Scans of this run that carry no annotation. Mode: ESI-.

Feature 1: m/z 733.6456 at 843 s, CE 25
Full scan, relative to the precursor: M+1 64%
mz = 80.9147 83.0229 84.0074 102.9189 149.8626 398.0994 632.1055 648.6263
INTENSITY = 7041 6465 10000 2644 2090 2184 2783 3525

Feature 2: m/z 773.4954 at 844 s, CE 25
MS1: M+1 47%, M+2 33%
mz = 125.8718 142.8750 157.8615 165.8547 321.6726 503.2859 554.2215 773.4949
INTENSITY = 2196 6538 1888 929 876 1011 1052 10000

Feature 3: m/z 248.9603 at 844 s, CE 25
mz = 112.9844
INTENSITY = 10000

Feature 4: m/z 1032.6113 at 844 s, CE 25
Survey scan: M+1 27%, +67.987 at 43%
mz = 85.9951 112.9842 176.9130 182.9631 201.8839 278.7622 279.7662 281.2492 367.3589 828.6436
INTENSITY = 1022 4368 1125 1183 1139 1196 1006 10000 2546 6030

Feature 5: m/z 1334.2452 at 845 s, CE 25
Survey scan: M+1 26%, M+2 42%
mz = 75.6785 76.6667 97.4786 121.3145 289.6606 374.6620 894.1542
INTENSITY = 3442 3650 10000 3298 3572 3606 3640

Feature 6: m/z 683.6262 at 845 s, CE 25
mz = 105.0760 265.7540 399.0949 461.8606 545.3163 579.4026 579.4863 579.5673
INTENSITY = 4500 3782 3855 3716 3904 6377 10000 4407

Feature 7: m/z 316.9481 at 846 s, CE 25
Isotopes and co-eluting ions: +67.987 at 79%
mz = 82.7662 97.4761 100.3543 112.9844 130.1718 180.9723 212.5103
INTENSITY = 152 251 161 10000 174 469 164

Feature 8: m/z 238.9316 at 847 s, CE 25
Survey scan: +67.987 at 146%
mz = 102.9555 112.9838 195.1387
INTENSITY = 10000 683 1111

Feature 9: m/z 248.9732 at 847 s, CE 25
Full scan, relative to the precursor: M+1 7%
mz = 112.9844 248.9731
INTENSITY = 235 10000

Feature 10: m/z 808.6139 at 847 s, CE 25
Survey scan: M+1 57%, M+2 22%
mz = 100.9323 112.9846 115.9195 158.9747 172.9002 453.1366 590.8693 655.6171
INTENSITY = 2966 323 10000 8594 288 301 261 287

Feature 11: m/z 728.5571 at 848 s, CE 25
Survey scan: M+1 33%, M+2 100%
mz = 78.9174 281.2505 283.2236 292.2156
INTENSITY = 10000 229 213 228

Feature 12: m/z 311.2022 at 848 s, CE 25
mz = 96.8965 146.9603 149.0958 174.9553 187.8388 206.1014 206.9925 242.9420 252.7298 311.1996
INTENSITY = 488 919 1521 8760 433 453 507 474 558 10000

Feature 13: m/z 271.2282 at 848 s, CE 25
mz = 241.9680 271.2279
INTENSITY = 1003 10000

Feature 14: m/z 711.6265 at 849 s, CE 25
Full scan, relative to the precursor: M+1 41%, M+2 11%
mz = 122.0217 185.2295 362.9517 518.8428
INTENSITY = 8394 8745 10000 9746

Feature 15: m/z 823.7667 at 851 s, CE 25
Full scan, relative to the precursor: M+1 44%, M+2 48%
mz = 163.1121 188.8880 293.6891 346.1661
INTENSITY = 8999 9727 10000 9077

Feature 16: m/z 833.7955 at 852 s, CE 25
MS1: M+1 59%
mz = 112.9841 253.1932 253.2577 282.2545 579.2011 579.2796
INTENSITY = 5889 7207 5703 5923 8926 10000

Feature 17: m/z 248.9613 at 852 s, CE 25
mz = 112.9844
INTENSITY = 10000

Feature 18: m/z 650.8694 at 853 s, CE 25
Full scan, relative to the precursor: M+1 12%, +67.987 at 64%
mz = 86.9441 174.9551 210.8219 242.9433 310.9304 327.9423 579.3870 579.4844
INTENSITY = 2205 8208 2588 10000 4985 2073 6021 5195

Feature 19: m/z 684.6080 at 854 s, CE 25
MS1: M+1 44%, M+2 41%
mz = 96.9475 112.8739 366.3824 520.2361
INTENSITY = 7954 9082 10000 8765

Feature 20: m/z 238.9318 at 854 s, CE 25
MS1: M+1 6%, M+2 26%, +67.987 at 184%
mz = 102.9555 112.9843 195.1390
INTENSITY = 10000 846 790

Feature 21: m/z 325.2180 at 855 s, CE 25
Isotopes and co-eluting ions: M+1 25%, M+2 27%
mz = 97.4798 103.1212 136.7616 146.4337 166.3867 325.2177
INTENSITY = 1011 656 629 681 583 10000

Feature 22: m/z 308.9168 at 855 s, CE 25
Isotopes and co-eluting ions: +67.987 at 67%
mz = 94.7904 97.4772 104.9525 112.9846 167.6522
INTENSITY = 1153 1676 10000 1566 993

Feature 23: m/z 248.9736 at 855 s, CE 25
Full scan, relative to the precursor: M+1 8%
mz = 112.9844 248.9732
INTENSITY = 247 10000

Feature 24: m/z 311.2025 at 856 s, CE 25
mz = 107.1207 146.9604 149.0966 174.9554 311.1992
INTENSITY = 556 1083 2167 8809 10000

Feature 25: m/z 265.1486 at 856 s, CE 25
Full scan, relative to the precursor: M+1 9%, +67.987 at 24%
mz = 97.4758 97.4822 104.5075 130.1944 150.3973 219.8449 265.1477
INTENSITY = 1727 1371 559 718 635 1390 10000

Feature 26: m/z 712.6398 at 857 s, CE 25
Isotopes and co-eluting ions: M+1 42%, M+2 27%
mz = 208.1711 254.0478 304.9154 338.1842 449.4085
INTENSITY = 8979 9414 9702 8467 10000

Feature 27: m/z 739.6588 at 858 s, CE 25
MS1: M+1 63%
mz = 95.0833 104.0982 198.7813 510.3079 678.8533
INTENSITY = 7417 5737 6523 10000 8765

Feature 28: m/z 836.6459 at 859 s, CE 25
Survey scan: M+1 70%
mz = 100.9320 115.9193 158.9746 230.9199 466.4125 630.1027 830.8482
INTENSITY = 3091 10000 7388 1832 1233 1453 1421

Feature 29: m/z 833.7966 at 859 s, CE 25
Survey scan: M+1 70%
mz = 130.0043 188.0486 199.9994 218.2367 224.1859 527.7051 562.7510 712.0109
INTENSITY = 9351 9697 8091 9888 8413 9961 9834 10000

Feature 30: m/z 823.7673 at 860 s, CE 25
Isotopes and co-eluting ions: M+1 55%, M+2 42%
mz = 100.1058 158.9744 285.7823 498.0690
INTENSITY = 10000 9438 9546 9272

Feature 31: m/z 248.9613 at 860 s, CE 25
mz = 112.9844
INTENSITY = 10000

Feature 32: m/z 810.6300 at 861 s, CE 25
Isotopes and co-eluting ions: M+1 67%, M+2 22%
mz = 100.9323 104.9904 115.9194 158.9747 500.0059
INTENSITY = 4602 469 10000 8804 497

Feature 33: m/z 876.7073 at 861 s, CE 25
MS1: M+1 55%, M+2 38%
mz = 146.9945 436.3268 465.8784 471.5663 540.2183 599.7917 608.4733 680.0513 835.2869
INTENSITY = 8081 7729 8042 8013 7520 8506 10000 7666 8389

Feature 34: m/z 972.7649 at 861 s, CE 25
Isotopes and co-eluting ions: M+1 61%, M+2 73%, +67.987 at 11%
mz = 128.1356 377.2576 471.1642 506.0583
INTENSITY = 6035 7856 8228 10000

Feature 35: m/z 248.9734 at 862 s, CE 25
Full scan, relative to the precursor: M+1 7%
mz = 112.9845 248.9732
INTENSITY = 209 10000

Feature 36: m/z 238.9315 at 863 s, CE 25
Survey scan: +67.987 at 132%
mz = 102.9556 112.9839
INTENSITY = 10000 741

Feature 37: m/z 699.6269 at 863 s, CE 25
mz = 97.4772 169.2863 191.5129 579.4361 579.5137 653.6575
INTENSITY = 7720 4795 5386 8960 8042 10000

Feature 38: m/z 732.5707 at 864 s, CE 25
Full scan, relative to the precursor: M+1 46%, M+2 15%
mz = 78.9174 80.9154 97.4768 119.5661 163.3411 163.7023 305.1862
INTENSITY = 1066 10000 483 130 127 115 120

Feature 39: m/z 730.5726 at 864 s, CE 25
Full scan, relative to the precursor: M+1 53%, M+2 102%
mz = 78.9174 102.9554 150.0423 306.9214 338.9238 455.4518 488.3834 620.5800
INTENSITY = 10000 131 105 125 116 111 116 113

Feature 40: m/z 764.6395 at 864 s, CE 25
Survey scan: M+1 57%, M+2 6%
mz = 112.9098 112.9843 116.9226 135.8380 253.8513 329.2447 401.8837 632.1030
INTENSITY = 571 10000 460 468 445 511 532 530

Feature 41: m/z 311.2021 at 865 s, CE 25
mz = 146.9603 149.0959 174.9554 192.9380 311.1994
INTENSITY = 566 1632 7793 467 10000

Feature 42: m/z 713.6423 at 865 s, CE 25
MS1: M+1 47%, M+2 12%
mz = 81.4913 97.4759 205.3448 252.2109 286.6067 303.6706 390.0965
INTENSITY = 4160 10000 4502 4956 4880 4302 4927

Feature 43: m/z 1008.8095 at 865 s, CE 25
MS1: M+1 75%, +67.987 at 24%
mz = 101.0220 113.0231 161.0456 177.0722 255.2325 281.2191 281.2486 335.7507 428.9802 536.5043 680.5427 698.5576 716.8707 800.4119
INTENSITY = 488 717 490 463 822 855 10000 441 437 1539 1365 711 484 564

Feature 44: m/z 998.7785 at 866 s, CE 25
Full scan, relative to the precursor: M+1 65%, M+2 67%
mz = 112.9845 259.8263 423.0940 533.6671 663.9149 940.2365
INTENSITY = 7891 6772 8599 7642 10000 9639

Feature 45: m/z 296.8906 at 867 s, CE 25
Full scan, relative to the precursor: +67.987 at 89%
mz = 77.9987 92.9266 102.9554 151.9198 231.8917
INTENSITY = 1056 10000 5610 1152 1035

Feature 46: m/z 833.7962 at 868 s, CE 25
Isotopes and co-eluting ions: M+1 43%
mz = 118.9352 207.9943 579.4425 579.5221 746.8928 778.1794
INTENSITY = 3569 3398 10000 6353 4688 3635

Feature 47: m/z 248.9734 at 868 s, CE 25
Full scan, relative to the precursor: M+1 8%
mz = 112.9844 248.9732
INTENSITY = 231 10000

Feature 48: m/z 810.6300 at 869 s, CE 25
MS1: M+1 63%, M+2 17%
mz = 100.9322 112.9207 115.9195 134.9720 158.9746 174.1795 437.9283
INTENSITY = 2722 1494 8486 1632 10000 1407 1989

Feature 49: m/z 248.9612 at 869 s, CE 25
mz = 112.9844
INTENSITY = 10000

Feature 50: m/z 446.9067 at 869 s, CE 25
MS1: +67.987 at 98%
mz = 97.4749 97.4813 150.4075 174.9553 242.9436 358.9737 430.6212
INTENSITY = 2964 2080 1229 10000 3726 1215 1301

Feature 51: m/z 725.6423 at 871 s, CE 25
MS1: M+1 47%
mz = 76.6519 78.9667 80.3016 85.6813 97.4768 124.6242 232.1539
INTENSITY = 8232 7632 7983 8901 10000 9365 8647

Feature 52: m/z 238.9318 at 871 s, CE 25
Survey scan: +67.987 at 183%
mz = 102.9555 112.9844 120.0119 195.1385
INTENSITY = 10000 905 424 724

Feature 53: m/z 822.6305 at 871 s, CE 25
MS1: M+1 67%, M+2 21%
mz = 100.9319 115.9195 158.9751 165.9536 180.0353 184.1717 230.7637 299.2342 338.3417 373.1879 387.4402 395.1277
INTENSITY = 3696 10000 7500 1288 1514 1346 1361 1279 1583 1562 1387 1311

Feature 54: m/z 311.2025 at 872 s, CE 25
mz = 146.9608 149.0965 174.9556 234.0702 245.1820 249.2209 293.2124 311.1991
INTENSITY = 574 1195 8252 425 468 458 676 10000

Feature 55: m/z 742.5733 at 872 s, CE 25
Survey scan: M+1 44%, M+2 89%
mz = 78.9175 80.9819 155.0960 163.9827
INTENSITY = 10000 648 625 778

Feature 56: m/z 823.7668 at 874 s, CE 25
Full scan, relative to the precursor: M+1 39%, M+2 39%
mz = 78.2499 97.4780 110.1656 113.1620 115.9193 140.2903 158.9748 201.3392 275.3646
INTENSITY = 4275 7153 3999 3762 10000 3652 6401 4385 4834

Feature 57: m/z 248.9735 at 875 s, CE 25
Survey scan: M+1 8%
mz = 112.9844 248.9732
INTENSITY = 208 10000

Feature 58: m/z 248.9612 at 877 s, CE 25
mz = 112.9843
INTENSITY = 10000

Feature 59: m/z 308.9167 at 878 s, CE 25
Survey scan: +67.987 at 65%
mz = 104.9526 112.9839 247.1188
INTENSITY = 10000 2008 841

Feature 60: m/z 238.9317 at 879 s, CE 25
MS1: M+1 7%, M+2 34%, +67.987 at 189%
mz = 102.9555 112.9841 135.9703 195.1393
INTENSITY = 10000 539 445 768

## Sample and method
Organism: Homo sapiens
Acquired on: Thermo Q Exactive Orbitrap
Preparation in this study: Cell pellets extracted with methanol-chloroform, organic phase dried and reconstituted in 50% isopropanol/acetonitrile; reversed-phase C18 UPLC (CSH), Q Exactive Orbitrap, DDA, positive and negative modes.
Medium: DMEM with 10% fetal bovine serum
Material: renal cancer cells
Strain: RCC4
Extract: methanol-chloroform lipid extraction
Genotype: STBD1 knockdown (shSTBD1)
Method: negative ion mode
Data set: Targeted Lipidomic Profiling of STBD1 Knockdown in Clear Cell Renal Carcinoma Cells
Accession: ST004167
